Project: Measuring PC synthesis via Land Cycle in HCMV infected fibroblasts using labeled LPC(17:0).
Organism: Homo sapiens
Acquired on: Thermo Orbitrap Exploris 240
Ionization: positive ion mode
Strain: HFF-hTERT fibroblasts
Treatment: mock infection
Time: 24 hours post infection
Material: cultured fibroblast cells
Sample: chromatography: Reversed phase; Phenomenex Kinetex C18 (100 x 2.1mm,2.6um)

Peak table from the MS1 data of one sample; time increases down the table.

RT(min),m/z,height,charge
8.61,848.614,1.0e5,-
8.63,644.596,9.2e4,-
8.64,758.606,7.0e5,1
8.64,848.696,5.6e5,-
8.64,622.613,4.7e5,1
8.64,826.713,4.7e5,-
8.64,780.589,3.1e5,1
8.64,590.587,2.5e5,1
8.64,608.598,1.8e5,-
8.64,802.571,1.2e5,1
8.64,709.719,9.2e4,-
8.64,623.501,9.1e4,-
8.64,723.733,7.5e4,-
8.64,618.546,6.4e4,-
8.65,782.651,1.8e5,1
8.65,666.640,1.2e5,1
8.65,630.579,1.0e5,-
8.65,866.744,7.9e4,1
8.66,609.593,2.3e5,1
8.66,710.714,2.2e5,1
8.66,836.616,8.7e4,-
8.67,794.687,4.7e5,1
8.67,913.818,3.7e5,1
8.67,902.666,1.3e5,-
8.67,632.634,1.1e5,-
8.67,621.545,8.9e4,-
8.67,686.572,8.9e4,-
8.67,766.674,8.7e4,-
8.67,523.509,7.8e4,-
8.67,563.501,6.6e4,-
8.68,689.682,3.1e5,1
8.68,610.543,3.1e5,1
8.68,825.683,2.3e5,-
8.68,570.550,1.9e5,1
8.68,760.619,1.9e5,1
8.68,680.619,1.5e5,-
8.68,878.687,1.4e5,1
8.68,770.705,9.5e4,-
8.69,313.274,7.8e5,1
8.69,670.635,6.5e5,1
8.69,698.255,6.4e5,1
8.69,603.535,6.0e5,1
8.69,520.509,4.7e5,1
8.69,642.602,4.7e5,1
8.69,728.657,4.6e5,1
8.69,583.530,2.5e5,1
8.69,621.485,2.3e5,1
8.69,1188.033,2.1e5,1
8.69,742.673,1.9e5,1
8.69,656.619,1.8e5,-
8.69,644.563,1.6e5,-
8.69,708.650,1.6e5,1
8.69,870.686,1.4e5,-
8.69,673.499,1.4e5,-
8.69,853.715,1.2e5,1
8.69,674.504,1.1e5,-
8.69,761.731,1.1e5,1
8.69,788.649,1.0e5,-
8.69,660.613,9.9e4,1
8.69,853.654,9.4e4,-
8.69,852.647,8.8e4,-
8.69,686.612,8.1e4,-
8.69,659.501,7.8e4,-
8.69,896.644,7.2e4,-
8.69,503.356,7.0e4,-
8.69,569.367,6.9e4,-
8.70,735.734,5.5e5,1
8.70,730.614,5.3e5,1
8.70,656.596,4.9e5,1
8.70,838.714,4.3e5,1
8.70,694.719,3.3e5,1
8.70,649.518,1.7e5,-
8.70,650.522,1.2e5,-
8.70,714.642,1.1e5,-
8.70,721.719,1.0e5,-
8.70,680.703,1.0e5,-
8.70,772.665,8.6e4,-
8.70,820.704,8.3e4,-
8.70,885.710,7.2e4,-
8.70,405.210,6.7e4,-
8.71,662.572,4.9e5,1
8.71,860.696,4.6e5,1
8.71,830.665,3.7e5,1
8.71,851.699,2.9e5,1
8.71,899.652,9.4e4,1
8.71,732.649,8.5e4,-
8.71,692.655,7.6e4,-
8.71,890.663,6.4e4,-
8.73,746.666,3.0e5,1
8.73,895.642,1.2e5,-
8.73,716.641,7.8e4,-
8.74,868.679,7.5e5,1
8.74,905.669,4.2e5,-
8.74,784.622,3.6e5,1
8.74,667.527,2.5e5,1
8.74,806.603,1.5e5,1
8.74,850.666,1.5e5,-
8.74,721.595,1.2e5,-
8.74,922.660,1.2e5,1
8.74,521.367,8.3e4,-
8.74,838.184,7.9e4,-
8.74,967.640,7.7e4,-
8.74,881.683,7.7e4,-
8.74,792.671,6.9e4,-
8.75,973.657,1.2e5,1
8.75,892.760,1.0e5,-
8.75,809.674,9.5e4,1
8.75,278.245,8.3e4,-
8.75,789.654,7.5e4,-
8.75,858.686,6.3e4,1
8.76,672.629,1.2e5,-
8.76,654.620,8.3e4,-
8.77,906.672,2.1e5,-
8.77,918.695,8.1e4,-
8.78,589.517,8.1e4,-
8.78,790.709,6.6e4,1
8.79,863.696,2.7e5,1
8.79,596.566,2.0e5,1
8.79,650.572,1.6e5,1
8.79,734.666,9.4e4,-
8.79,689.589,8.5e4,-
8.79,548.504,7.7e4,-
8.79,701.681,6.6e4,-
8.80,631.603,8.0e5,1
8.80,636.559,4.8e5,1
8.80,715.697,4.4e5,1
8.80,696.650,2.7e5,1
8.80,610.613,2.4e5,1
8.80,706.613,2.1e5,1
8.80,655.527,9.5e4,-
8.80,332.321,9.1e4,-
8.80,344.321,8.6e4,-
8.81,591.535,7.2e5,1
8.81,668.619,1.8e5,1
8.81,754.671,1.5e5,1
8.81,688.588,9.9e4,-
8.81,609.545,8.8e4,-
8.81,647.501,8.8e4,1
8.81,675.534,8.0e4,-
8.81,915.833,7.0e4,-
8.82,836.696,6.6e5,-
8.82,814.714,5.7e5,-
8.82,660.631,1.5e5,1
8.82,824.614,1.3e5,1
8.82,776.652,1.3e5,-
8.82,827.671,1.3e5,-
8.82,790.657,7.7e4,-
8.82,549.524,7.5e4,-
8.83,802.633,3.8e5,-
8.83,856.679,3.3e5,1
8.83,894.695,3.1e5,-
8.83,878.817,2.2e5,1
8.83,768.690,8.6e4,-
8.83,377.196,7.2e4,-
8.84,772.621,2.4e5,-
8.84,642.617,1.2e5,1
8.85,794.604,1.0e5,1
8.85,618.618,8.9e4,-
8.85,834.637,8.6e4,-
8.86,721.595,9.5e5,1
8.86,681.602,3.5e5,1
8.86,658.611,2.9e5,1
8.86,749.728,1.9e5,1
8.86,862.713,1.8e5,-
8.86,763.748,7.0e4,-
8.87,723.734,9.0e5,1
8.87,716.640,6.9e5,1
8.87,800.734,5.4e5,1
8.87,828.648,4.9e5,1
8.87,737.749,2.3e5,1
8.87,709.718,1.8e5,-
8.87,850.630,1.5e5,1
8.87,773.625,1.3e5,-
8.87,786.719,1.2e5,1
8.87,840.730,1.2e5,-
8.87,586.592,7.3e4,-
8.87,758.688,6.6e4,-
8.88,826.713,4.8e5,1
8.88,848.695,4.6e5,1
8.88,826.668,2.6e5,-
8.88,732.629,9.0e4,-
8.88,724.645,8.8e4,-
8.88,575.501,8.4e4,-
8.88,664.624,8.2e4,-
8.88,808.703,7.6e4,-
8.89,555.535,2.5e5,1
8.89,669.577,2.2e5,-
8.89,663.495,2.1e5,1
8.89,895.698,1.9e5,-
8.89,656.655,1.6e5,1
8.89,625.540,1.3e5,-
8.89,810.637,1.3e5,-
8.89,657.543,1.2e5,-
8.89,736.681,1.1e5,-
8.89,715.509,1.0e5,-
8.89,1037.634,9.2e4,-
8.89,221.117,7.0e4,-
8.90,481.425,7.7e5,1
8.90,537.523,3.3e5,1
8.90,577.517,3.2e5,1
